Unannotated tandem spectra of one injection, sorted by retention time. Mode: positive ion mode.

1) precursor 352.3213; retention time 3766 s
55.0550	0.134
57.0707	0.402
67.0550	0.480
69.0706	0.459
71.0863	0.364
74.0607	0.112
81.0705	0.913
83.0861	0.457
93.0704	0.168
95.0860	1.000
97.1016	0.335
107.0859	0.163
109.1015	0.571
111.1172	0.132
121.1014	0.218
123.1170	0.303
130.1591	0.130
133.1013	0.129
135.1168	0.195
137.1324	0.122
149.1325	0.116
350.1866	0.138

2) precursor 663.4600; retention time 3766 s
227.2001	0.038
233.1743	0.056
283.2628	0.023
383.1400	0.046
389.2504	0.020
439.2029	0.271
440.2063	0.078
447.2926	0.026
495.2656	1.000
496.2686	0.351
497.2720	0.061
505.3340	0.026
551.3282	0.277
552.3318	0.113
553.3354	0.021
563.3756	0.028
607.3914	0.039
621.4178	0.033
661.4587	0.027

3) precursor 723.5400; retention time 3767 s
157.1221	0.411
173.1324	0.170
175.1331	1.000
175.1478	0.174
184.0733	0.234
227.2002	0.157
233.1745	0.458
327.0775	0.197
389.2504	0.375
413.2662	0.176
447.2924	0.551
453.2186	0.295
495.2652	0.797
496.2666	0.275
505.3337	0.525
551.3282	0.305
552.3316	0.172
563.3760	0.494
579.3599	0.241
621.4168	0.505
679.4606	0.507
721.4777	0.261

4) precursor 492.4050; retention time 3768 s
57.0343	0.034
57.0707	0.094
59.0499	0.189
60.0816	0.033
69.0706	0.058
71.0863	0.081
74.0607	0.046
81.0704	0.039
83.0861	0.043
85.1018	0.036
87.0446	0.037
89.0602	0.031
95.0860	0.040
97.1017	0.039
102.0918	0.062
102.1281	1.000
103.1313	0.070
104.1073	0.028
109.1015	0.029
117.0912	0.030
130.1591	0.038
149.0233	0.132

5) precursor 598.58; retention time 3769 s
175.1330	0.236
233.1745	0.098
239.2368	0.075
255.2314	0.052
257.2469	0.067
283.2629	0.076
299.2578	0.081
309.2780	0.073
311.2945	0.055
313.2732	0.657
314.2769	0.100
325.2733	1.000
326.2763	0.245
327.2886	0.544
328.2918	0.073
341.3046	0.282
342.3082	0.074
563.5453	0.120
564.5493	0.060
565.5187	0.399
579.5339	0.266
580.5375	0.132

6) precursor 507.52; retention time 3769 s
149.0234	1.000
149.1324	0.313
150.0266	0.081
153.1274	0.150
163.1481	0.187
167.0340	0.155
167.1430	0.106
177.1640	0.081
191.1794	0.252
209.1897	0.141
219.2107	0.325
229.2162	0.152
237.2212	0.182
257.2475	0.104
313.2044	0.169
413.2597	0.092
417.2522	0.138
429.2535	0.081
429.3163	0.141
431.2657	0.166
433.2639	0.087
505.3350	0.331

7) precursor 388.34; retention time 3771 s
111.0444	0.544
129.0547	1.000
130.0581	0.071
133.0859	0.293
147.0651	0.341
149.0235	0.079
149.0448	0.057
167.0553	0.123
177.1121	0.081
223.0635	0.296
225.0428	0.268
268.9774	0.098
285.0093	0.967
286.0095	0.265
287.0069	0.162
299.0614	0.353
300.0619	0.103
313.2038	0.075
355.0695	0.848
356.0699	0.356
357.0676	0.219
368.3873	0.057

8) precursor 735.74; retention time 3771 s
227.2002	0.299
233.1745	0.306
255.2314	0.159
282.2791	0.085
291.2151	0.069
303.3043	0.529
304.3075	0.158
321.3146	0.564
322.3182	0.166
338.3413	1.000
339.3447	0.288
340.3567	0.393
389.2520	0.075
447.2929	0.091
453.2184	0.072
495.2669	0.183
505.3342	0.097
551.3284	0.143
563.3773	0.129
579.3545	0.125
621.4236	0.110
679.4587	0.140

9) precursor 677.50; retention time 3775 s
233.1746	0.301
247.2419	0.171
264.2682	0.192
265.2509	0.128
282.2789	0.302
303.3044	0.560
304.3078	0.180
321.3148	0.585
322.3179	0.165
338.3415	0.974
339.3446	0.318
340.3567	0.411
383.0860	0.239
439.1491	0.605
440.1519	0.167
447.2932	0.126
505.3344	0.124
509.2271	0.231
511.2431	0.142
565.2901	1.000
566.2932	0.412
621.4232	0.124

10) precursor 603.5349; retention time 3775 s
55.0551	0.048
57.0344	0.183
57.0707	0.153
59.0500	1.000
67.0550	0.066
69.0706	0.118
71.0863	0.170
81.0705	0.135
83.0861	0.107
85.1018	0.090
87.0446	0.186
89.0603	0.062
95.0860	0.168
97.1017	0.078
99.0809	0.068
109.1016	0.092
115.0757	0.100
117.0913	0.140
121.1014	0.061
130.1592	0.048
135.1170	0.050
149.0233	0.134

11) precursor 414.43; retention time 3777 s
117.0911	0.027
121.1012	0.028
129.0547	0.033
130.1592	0.036
133.0860	0.156
135.1171	0.032
149.1324	0.028
171.0050	0.184
172.0092	0.022
185.0105	0.023
189.0163	0.303
190.0191	0.027
215.1999	0.020
285.2458	0.023
285.2783	0.684
286.2830	0.135
297.2769	0.028
301.1405	1.000
302.1437	0.204
313.2033	0.025
355.0675	0.034
396.4214	0.081

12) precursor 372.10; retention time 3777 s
111.0444	0.209
129.0547	0.284
130.0580	0.023
147.0651	0.050
167.0553	0.038
266.9982	0.027
268.2632	0.039
268.9775	0.141
269.9781	0.031
270.9757	0.021
285.0093	1.000
286.0096	0.291
287.0067	0.197
288.0070	0.032
299.0612	0.086
300.0621	0.026
303.0198	0.029
343.0799	0.024
355.0694	0.208
356.0701	0.083
357.0676	0.059

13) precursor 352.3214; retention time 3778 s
55.0551	0.153
57.0707	0.444
67.0550	0.521
69.0706	0.487
71.0863	0.373
81.0705	0.961
83.0861	0.473
93.0704	0.157
95.0861	1.000
97.1017	0.337
107.0859	0.180
109.1015	0.619
111.1172	0.143
121.1013	0.229
123.1170	0.309
130.1591	0.120
133.1013	0.119
135.1169	0.200
137.1325	0.132
147.1168	0.110
149.1325	0.125
350.1869	0.171

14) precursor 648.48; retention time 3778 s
189.1640	0.127
227.2001	0.241
233.1742	0.400
255.2319	0.131
264.2682	0.265
283.2622	0.171
291.1142	0.185
308.2944	0.144
310.3102	0.154
311.1633	0.173
312.3256	0.623
338.3409	0.132
347.1768	0.527
385.2292	0.176
389.2495	0.120
441.2910	1.000
442.2945	0.412
447.2921	0.177
505.3341	0.155
563.3759	0.186
591.3961	0.275
621.4182	0.170

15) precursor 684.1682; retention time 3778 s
149.0234	0.273
157.1222	0.280
173.1322	0.224
175.1329	0.651
187.1117	0.450
233.1745	0.319
236.1489	0.159
285.0095	0.160
309.2783	0.141
359.0280	0.389
389.2513	0.176
442.3525	0.191
446.3837	1.000
447.2917	0.217
447.3874	0.297
460.3537	0.404
496.2676	0.164
497.2718	0.194
505.3342	0.222
563.3759	0.210
621.4179	0.214
679.4595	0.308

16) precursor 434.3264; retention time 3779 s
57.0707	0.189
59.0500	0.037
69.0706	0.025
71.0863	0.288
74.0607	0.024
81.0705	0.035
83.0861	0.027
85.1018	0.096
87.0446	0.021
89.0603	0.215
95.0860	0.036
98.9846	0.032
109.1016	0.023
111.0445	0.025
129.0548	0.041
130.1591	0.043
133.0860	0.069
149.0233	1.000
150.0267	0.089
167.0339	0.049

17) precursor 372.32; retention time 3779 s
111.0444	0.496
112.0478	0.037
129.0547	0.678
130.0578	0.049
130.1589	0.027
147.0651	0.118
149.0451	0.027
167.0558	0.030
268.2632	0.088
268.9775	0.126
269.9772	0.027
285.0094	1.000
286.0097	0.305
287.0067	0.214
288.0067	0.038
299.0614	0.091
300.0624	0.030
343.0807	0.041
355.0697	0.181
356.0701	0.085
357.0674	0.051
358.1046	0.032

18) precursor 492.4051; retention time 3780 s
57.0707	0.136
58.0659	0.040
59.0499	0.127
60.0452	0.077
69.0706	0.080
71.0863	0.132
74.0607	0.190
76.0763	0.161
81.0705	0.062
83.0862	0.049
85.1017	0.043
89.0603	0.041
95.0861	0.057
97.1016	0.055
102.0918	0.390
102.1281	1.000
103.1314	0.072
104.1073	0.144
109.1013	0.042
130.1591	0.041
149.0234	0.287
207.1013	0.043

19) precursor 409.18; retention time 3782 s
121.1014	0.034
123.1170	0.031
130.1591	0.048
135.1168	0.047
137.1326	0.023
149.0233	1.000
149.1324	0.041
150.0266	0.104
163.1481	0.030
167.0339	0.104
177.1638	0.024
191.1791	0.023
203.1794	0.020
231.2103	0.022
409.1829	0.336

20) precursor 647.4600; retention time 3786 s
189.1637	0.026
227.2001	0.043
233.1745	0.089
283.2623	0.037
291.1136	0.039
308.2941	0.031
311.1624	0.028
312.3257	0.059
347.1767	0.116
348.1805	0.027
385.2290	0.035
389.2513	0.040
441.2912	0.249
442.2943	0.080
447.2930	0.055
505.3339	0.049
563.3760	0.049
591.3961	0.068
592.3998	0.031
621.4177	0.055
645.4919	0.027
647.4583	1.000

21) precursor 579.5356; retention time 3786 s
55.0551	0.129
57.0343	0.228
57.0707	0.514
59.0499	1.000
67.0549	0.227
69.0706	0.329
71.0863	0.487
81.0705	0.436
83.0861	0.353
85.1017	0.299
87.0446	0.153
95.0860	0.551
97.1017	0.331
99.0808	0.100
109.1015	0.338
111.1171	0.113
115.0756	0.117
117.0914	0.176
121.1014	0.107
123.1170	0.135
135.1171	0.108
310.3097	0.089

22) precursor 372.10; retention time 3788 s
111.0443	0.592
112.0474	0.038
129.0547	0.778
130.0579	0.069
133.0856	0.038
147.0650	0.141
167.0558	0.030
266.9986	0.028
268.2627	0.111
268.9771	0.120
269.9769	0.027
283.2622	0.029
285.0091	1.000
286.0092	0.282
287.0069	0.188
299.0608	0.072
300.0621	0.027
343.0809	0.071
355.0693	0.177
356.0695	0.079
357.0670	0.051
358.1048	0.047

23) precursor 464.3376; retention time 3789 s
56.0503	0.088
57.0707	0.076
58.0660	0.110
59.0500	0.050
69.0706	0.035
71.0863	0.091
73.0476	0.024
74.0608	0.697
74.0971	0.442
75.0642	0.022
76.0400	0.051
76.0763	1.000
81.0705	0.031
83.0862	0.023
85.1019	0.035
89.0603	0.043
91.0583	0.023
95.0860	0.032
97.1016	0.022
109.1016	0.024
129.0547	0.023
149.0234	0.259

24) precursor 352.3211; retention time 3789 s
55.0551	0.161
55.9352	0.132
57.0707	0.396
67.0550	0.475
69.0706	0.442
71.0863	0.379
72.9378	0.194
74.0607	0.176
81.0705	0.925
83.0861	0.463
90.9482	0.191
93.0704	0.164
95.0861	1.000
97.1017	0.348
107.0859	0.173
109.1015	0.546
121.1015	0.239
123.1171	0.301
135.1169	0.181
148.9895	0.164
165.9922	0.196
191.0364	0.186

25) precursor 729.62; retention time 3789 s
223.0635	0.166
225.0427	0.318
227.1992	0.202
233.1745	1.000
283.2641	0.216
285.0090	0.276
291.2159	0.207
299.0616	0.434
309.2787	0.372
340.3579	0.179
341.2657	0.317
355.0692	0.357
356.0696	0.161
359.0283	0.244
389.2526	0.187
393.2973	0.375
447.2937	0.246
505.3337	0.238
563.3780	0.276
621.4178	0.285
679.4603	0.308
727.4711	0.264

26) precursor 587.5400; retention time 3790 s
167.0337	0.029
175.1332	0.058
219.2106	0.030
233.1745	0.027
239.2368	0.139
240.2399	0.035
257.2475	0.051
283.2623	0.032
285.2421	0.106
286.2455	0.030
313.2733	1.000
314.2767	0.249
315.2800	0.032
325.2734	0.047
326.2770	0.076
341.3047	0.115
342.3096	0.034
413.2659	0.025
551.5033	0.697
552.5066	0.339
553.5103	0.090
585.2886	0.131

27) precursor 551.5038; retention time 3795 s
55.0550	0.115
57.0343	0.089
57.0707	1.000
59.0499	0.477
67.0549	0.268
69.0706	0.296
71.0862	0.898
81.0704	0.491
83.0861	0.385
85.1017	0.588
87.0445	0.091
89.0603	0.071
95.0860	0.698
97.1016	0.249
109.1014	0.365
111.1170	0.067
117.0912	0.073
121.1012	0.072
123.1170	0.157
130.1591	0.070
135.1167	0.062
137.1327	0.051

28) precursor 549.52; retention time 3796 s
153.1271	0.085
157.1222	0.158
163.1112	0.064
163.1478	0.194
165.1634	0.139
167.1431	0.070
175.1331	0.394
193.0129	0.244
205.1950	0.079
210.1853	0.309
219.2105	0.310
221.2265	0.196
233.1753	0.084
237.2204	0.272
239.2367	1.000
257.2470	0.071
301.1387	0.136
305.1379	0.515
313.2730	0.064
413.2661	0.451
414.2690	0.186
447.2940	0.075

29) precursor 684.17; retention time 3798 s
149.0233	0.291
157.1223	0.248
173.1322	0.208
175.1330	0.598
187.1117	0.446
233.1745	0.303
236.1489	0.152
285.0094	0.224
359.0283	0.441
389.2515	0.162
442.3519	0.196
446.3839	1.000
447.2932	0.247
447.3877	0.285
460.3528	0.388
496.2689	0.391
497.2724	0.190
505.3339	0.230
552.3320	0.194
563.3770	0.223
621.4195	0.229
679.4605	0.265

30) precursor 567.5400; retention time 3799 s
221.2262	0.023
239.2367	0.143
257.2473	0.069
282.2781	0.028
285.2430	0.029
310.3095	0.027
311.2591	0.022
313.2733	1.000
325.2733	0.086
341.3037	0.033
551.5031	0.487

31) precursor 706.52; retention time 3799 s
227.2003	0.671
233.1744	0.765
267.1585	0.219
283.2623	0.270
292.2997	0.363
313.2737	0.250
327.0776	0.402
447.2927	0.251
453.2181	0.421
495.2654	1.000
496.2666	0.291
505.3348	0.232
551.3280	0.735
552.3315	0.295
563.3769	0.237
579.3605	0.448
580.3610	0.193
607.3912	0.279
621.4179	0.279
679.4589	0.315
690.7158	0.195
695.4338	0.216

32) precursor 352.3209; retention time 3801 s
55.0551	0.148
57.0707	0.415
67.0550	0.532
69.0706	0.432
71.0863	0.362
74.0608	0.118
81.0705	0.958
83.0861	0.462
85.1018	0.113
89.0603	0.110
93.0704	0.168
95.0861	1.000
97.1017	0.330
107.0859	0.175
109.1015	0.608
121.1015	0.222
123.1171	0.278
130.1591	0.146
133.1013	0.123
135.1168	0.191
149.1327	0.115
350.1867	0.150

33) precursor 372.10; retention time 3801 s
111.0444	0.476
112.0478	0.033
129.0547	0.622
130.0581	0.052
133.0860	0.032
147.0652	0.105
167.0551	0.028
266.9979	0.036
268.2631	0.071
268.9776	0.131
269.9781	0.032
285.0094	1.000
286.0096	0.306
287.0069	0.205
288.0078	0.032
299.0615	0.086
303.0213	0.027
343.0799	0.042
355.0695	0.201
356.0699	0.073
357.0676	0.056
358.1043	0.032

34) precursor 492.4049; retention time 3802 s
57.0707	0.072
59.0500	0.123
60.0452	0.024
60.0816	0.035
69.0707	0.044
71.0863	0.067
74.0607	0.041
76.0764	0.024
81.0705	0.029
83.0861	0.033
85.1018	0.032
87.0446	0.022
89.0602	0.026
95.0861	0.032
97.1017	0.027
102.0919	0.072
102.1282	1.000
103.1314	0.070
104.1074	0.022
109.1016	0.024
130.1593	0.026
149.0233	0.122

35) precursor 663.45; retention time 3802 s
227.2002	0.034
233.1743	0.071
313.2737	0.030
383.1407	0.040
389.2499	0.022
439.2028	0.267
440.2059	0.076
447.2920	0.029
495.2655	1.000
496.2686	0.355
497.2719	0.052
505.3355	0.030
551.3283	0.263
552.3317	0.114
552.5061	0.029
563.3771	0.031
607.3881	0.032
621.4183	0.032
661.4568	0.021
663.4431	0.022

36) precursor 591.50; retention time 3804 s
163.1481	0.067
175.1330	0.199
219.2108	0.103
233.1742	0.093
237.2214	0.060
239.0942	0.111
256.2632	0.067
285.0096	0.353
299.0612	0.118
309.3260	0.044
310.3103	0.156
313.2740	0.099
314.2767	0.048
315.2805	0.043
344.9749	0.045
355.0696	0.271
413.2661	0.110
441.2975	0.252
442.3010	0.089
554.5139	0.053
589.4037	0.073
591.4962	1.000

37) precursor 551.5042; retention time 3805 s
55.0551	0.096
57.0343	0.072
57.0707	0.926
58.0741	0.053
59.0499	0.311
67.0550	0.264
69.0706	0.329
71.0863	1.000
81.0705	0.557
83.0861	0.419
85.1018	0.617
87.0446	0.033
89.0604	0.033
95.0861	0.682
97.1016	0.243
109.1015	0.324
111.1173	0.061
117.0913	0.059
121.1017	0.034
123.1173	0.170
130.1592	0.051
137.1328	0.060

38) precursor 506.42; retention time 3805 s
147.1170	0.044
149.0234	1.000
149.1325	0.279
151.1482	0.050
153.1275	0.141
161.1328	0.043
163.1480	0.197
167.0337	0.112
167.1429	0.067
177.1639	0.074
181.1587	0.070
191.1793	0.271
205.1953	0.050
207.1017	0.054
209.1900	0.111
219.2107	0.344
229.2162	0.059
237.2214	0.186
313.2051	0.105
331.2162	0.055
418.9949	0.073
431.2664	0.056

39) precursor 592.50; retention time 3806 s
163.1480	0.112
175.1330	0.325
219.2104	0.161
233.1743	0.128
237.2215	0.109
239.0947	0.249
256.2632	0.176
268.9781	0.114
285.0094	1.000
286.0097	0.168
299.0616	0.423
309.3259	0.144
310.3097	0.730
313.2737	0.149
327.3359	0.095
355.0695	0.633
356.0701	0.191
413.2661	0.150
418.9977	0.117
441.2970	0.353
442.3011	0.154
592.4963	0.756

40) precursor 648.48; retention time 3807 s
227.2000	0.212
233.1744	0.275
264.2683	0.322
283.2624	0.132
291.1141	0.157
310.3100	0.139
311.1628	0.145
312.3258	0.663
313.2748	0.540
314.2776	0.180
338.3412	0.141
347.1767	0.542
348.1804	0.133
385.2293	0.184
441.2912	1.000
442.2942	0.346
505.3345	0.130
551.5035	0.445
552.5074	0.237
591.3968	0.275
592.4000	0.126
621.4180	0.140

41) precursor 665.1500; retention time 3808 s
227.2001	0.039
233.1742	0.062
283.2627	0.051
309.2778	0.040
311.2938	0.150
359.0279	0.174
383.1401	0.065
389.2495	0.035
439.2027	0.289
440.2065	0.101
447.2940	0.041
495.2655	1.000
496.2684	0.427
497.2722	0.096
505.3333	0.033
551.3281	0.266
552.3315	0.143
553.3339	0.032
563.3763	0.036
607.3872	0.031
621.4187	0.043
663.4407	0.042

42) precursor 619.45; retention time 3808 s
175.1330	0.691
177.1640	0.132
227.2003	0.184
229.1415	0.203
233.1740	0.289
239.2368	0.140
247.2418	0.317
265.2523	0.208
282.2787	0.476
283.2596	0.221
284.2942	0.402
303.3042	0.248
313.2733	0.980
314.2767	0.742
321.3143	0.260
338.3415	0.407
413.2643	0.217
447.2934	0.132
551.5034	0.214
552.5067	1.000
553.5098	0.309
617.4550	0.215

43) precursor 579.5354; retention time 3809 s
57.0343	0.187
57.0707	0.299
59.0499	1.000
67.0550	0.110
69.0706	0.204
71.0863	0.291
74.0608	0.063
81.0705	0.238
83.0861	0.197
85.1018	0.188
87.0446	0.168
89.0603	0.075
95.0861	0.275
97.1017	0.167
99.0810	0.084
109.1015	0.156
111.1172	0.060
115.0756	0.118
117.0913	0.178
121.1014	0.088
123.1171	0.079
135.1169	0.076

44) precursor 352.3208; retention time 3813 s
55.0551	0.132
57.0708	0.385
67.0550	0.515
69.0707	0.479
71.0863	0.349
74.0608	0.156
81.0705	0.991
83.0862	0.454
85.1018	0.133
93.0705	0.140
95.0861	1.000
97.1017	0.352
107.0860	0.180
109.1016	0.568
111.1172	0.116
121.1015	0.222
123.1171	0.315
130.1592	0.209
133.1014	0.134
135.1170	0.177
137.1326	0.122
350.1868	0.179

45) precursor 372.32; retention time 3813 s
111.0444	0.666
112.0477	0.051
129.0547	0.955
130.0580	0.078
130.1590	0.032
133.0859	0.048
147.0651	0.155
266.9980	0.033
268.2632	0.118
268.9774	0.123
269.9782	0.041
285.0093	1.000
286.0095	0.301
287.0068	0.212
288.0073	0.044
299.0617	0.086
303.0200	0.031
343.0805	0.070
355.0695	0.181
356.0699	0.078
357.0676	0.047
358.1045	0.053

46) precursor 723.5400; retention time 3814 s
157.1223	0.450
175.1331	1.000
175.1479	0.164
184.0733	0.184
225.0427	0.189
233.1744	0.438
249.1483	0.331
267.1590	0.243
285.0093	0.268
299.0613	0.344
355.0692	0.196
359.0281	0.177
389.2502	0.306
439.2025	0.192
447.2922	0.383
495.2650	0.739
496.2689	0.280
505.3340	0.357
551.3276	0.318
563.3761	0.352
621.4172	0.390
679.4598	0.402

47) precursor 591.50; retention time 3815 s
163.1477	0.145
175.1331	0.237
177.1640	0.080
219.2106	0.252
233.1735	0.109
237.2215	0.114
239.0946	0.324
256.2628	0.129
268.9786	0.113
285.0094	1.000
299.0615	0.358
309.3265	0.111
310.3103	0.423
313.2735	0.136
344.9771	0.114
355.0696	0.758
413.2657	0.173
418.9943	0.132
441.2965	0.448
442.2986	0.112
589.3929	0.107
591.4971	0.674

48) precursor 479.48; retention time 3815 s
133.0861	0.023
135.1169	0.029
149.0234	1.000
149.1325	0.030
150.0267	0.069
163.1481	0.022
167.0339	0.140
191.1795	0.021
219.2108	0.031
389.2190	0.021

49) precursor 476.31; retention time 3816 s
133.0860	1.000
134.0893	0.079
135.1167	0.089
137.1325	0.046
147.1168	0.066
149.0233	0.280
149.1322	0.071
161.1324	0.057
177.0889	0.164
177.1121	0.327
191.1786	0.046
207.1007	0.113
208.1042	0.061
249.9554	0.056
308.1516	0.048
313.2043	0.099
313.2731	0.074
326.1638	0.045
328.1808	0.122
346.1886	0.057
386.2191	0.086
474.3288	0.063

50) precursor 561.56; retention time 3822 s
163.1481	0.031
172.0940	0.021
173.0784	0.048
175.1323	0.022
189.0161	0.026
191.1795	0.021
219.2107	0.058
237.2212	0.030
301.1407	0.196
413.2657	1.000

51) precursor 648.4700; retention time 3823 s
227.1999	0.228
233.1743	0.311
255.2318	0.131
264.2682	0.319
283.2621	0.138
291.1140	0.185
308.2943	0.152
310.3102	0.149
311.1630	0.161
312.3256	0.662
338.3408	0.141
347.1765	0.521
348.1800	0.136
385.2288	0.186
441.2910	1.000
442.2942	0.331
447.2930	0.139
505.3350	0.140
563.3762	0.143
591.3959	0.294
592.4000	0.132
621.4167	0.169

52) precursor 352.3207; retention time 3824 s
55.0551	0.152
57.0707	0.350
67.0550	0.467
69.0707	0.456
71.0863	0.311
74.0607	0.160
81.0705	0.906
83.0861	0.428
85.1018	0.115
93.0704	0.159
95.0861	1.000
97.1017	0.330
107.0859	0.179
109.1016	0.530
111.1171	0.121
121.1015	0.229
123.1171	0.293
133.1013	0.119
135.1170	0.208
137.1326	0.123
149.1326	0.126
161.1326	0.110

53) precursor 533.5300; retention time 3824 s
147.1162	0.078
149.1324	0.644
153.1270	0.230
157.1221	0.136
161.1323	0.143
163.1482	0.392
167.1433	0.203
175.1328	0.151
177.0883	0.076
177.1637	0.184
181.1587	0.137
191.1795	0.203
207.1011	0.260
209.1896	0.075
219.2106	0.890
237.2205	0.517
239.0948	0.165
299.0622	0.143
301.1407	0.251
413.2651	1.000
414.2683	0.321
531.3868	0.258

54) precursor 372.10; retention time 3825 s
111.0444	0.500
112.0479	0.039
129.0547	0.640
130.0581	0.055
133.0860	0.040
147.0651	0.116
167.0555	0.031
266.9984	0.037
268.2629	0.086
268.9774	0.121
269.9779	0.038
285.0092	1.000
286.0096	0.297
287.0069	0.187
288.0064	0.030
299.0610	0.088
303.0194	0.025
343.0805	0.057
355.0695	0.190
356.0699	0.071
357.0670	0.049
358.1043	0.042

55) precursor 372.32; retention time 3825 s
111.0444	0.444
112.0477	0.028
129.0547	0.600
130.0581	0.047
147.0651	0.098
167.0554	0.031
266.9984	0.030
268.2631	0.082
268.9776	0.134
269.9777	0.030
270.9762	0.028
285.0093	1.000
286.0096	0.287
287.0068	0.208
288.0069	0.029
299.0613	0.088
303.0192	0.029
343.0811	0.041
355.0694	0.191
356.0698	0.080
357.0672	0.057
358.1049	0.029

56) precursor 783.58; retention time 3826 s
227.2004	0.042
233.1746	0.106
301.1407	0.080
389.2508	0.092
393.2971	1.000
394.3006	0.261
413.2659	0.475
414.2688	0.133
447.2923	0.108
495.4409	0.040
505.3339	0.095
509.4562	0.105
510.4599	0.056
523.4717	0.083
537.4866	0.069
563.3767	0.106
621.4180	0.111
622.4207	0.036
679.4598	0.105
680.4647	0.042
737.5015	0.104
738.5056	0.047

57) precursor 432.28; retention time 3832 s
129.0548	0.062
133.0860	0.168
149.0234	1.000
167.0340	0.115
177.1121	0.048
311.2939	0.099
312.2974	0.024

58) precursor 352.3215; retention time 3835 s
55.0551	0.143
57.0708	0.364
67.0550	0.483
69.0707	0.479
71.0863	0.312
74.0608	0.209
76.0763	0.117
81.0705	0.881
83.0862	0.468
89.0603	0.120
93.0705	0.153
95.0861	1.000
97.1017	0.329
107.0859	0.164
109.1015	0.597
121.1014	0.217
123.1170	0.276
130.1591	0.188
133.1013	0.123
135.1168	0.178
137.1323	0.111
350.1861	0.183

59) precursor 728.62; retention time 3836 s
227.2005	0.273
233.1746	1.000
283.2625	0.370
299.0618	0.402
309.2782	0.435
311.2934	0.286
313.2014	0.250
340.3563	0.294
355.0689	0.318
359.0294	0.266
389.2519	0.550
447.2942	0.685
448.2954	0.245
505.3351	0.688
506.3386	0.244
563.3767	0.676
564.3836	0.268
621.4191	0.587
622.4199	0.270
679.4595	0.634
680.4581	0.297
726.6335	0.237

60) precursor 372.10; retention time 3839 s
111.0444	0.144
129.0547	0.214
147.0650	0.033
149.0447	0.023
167.0554	0.032
266.9983	0.039
268.2634	0.035
268.9774	0.129
269.9778	0.030
270.9765	0.022
285.0093	1.000
286.0096	0.285
287.0067	0.195
288.0066	0.032
299.0613	0.081
300.0624	0.025
303.0202	0.028
355.0694	0.216
356.0701	0.093
357.0673	0.059

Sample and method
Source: Theonella swinhoei
Mass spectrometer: Q Exactive
Preparation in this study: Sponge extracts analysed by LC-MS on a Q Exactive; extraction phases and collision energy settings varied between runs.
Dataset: Theonella swinhoei (white chemotype)
Accession: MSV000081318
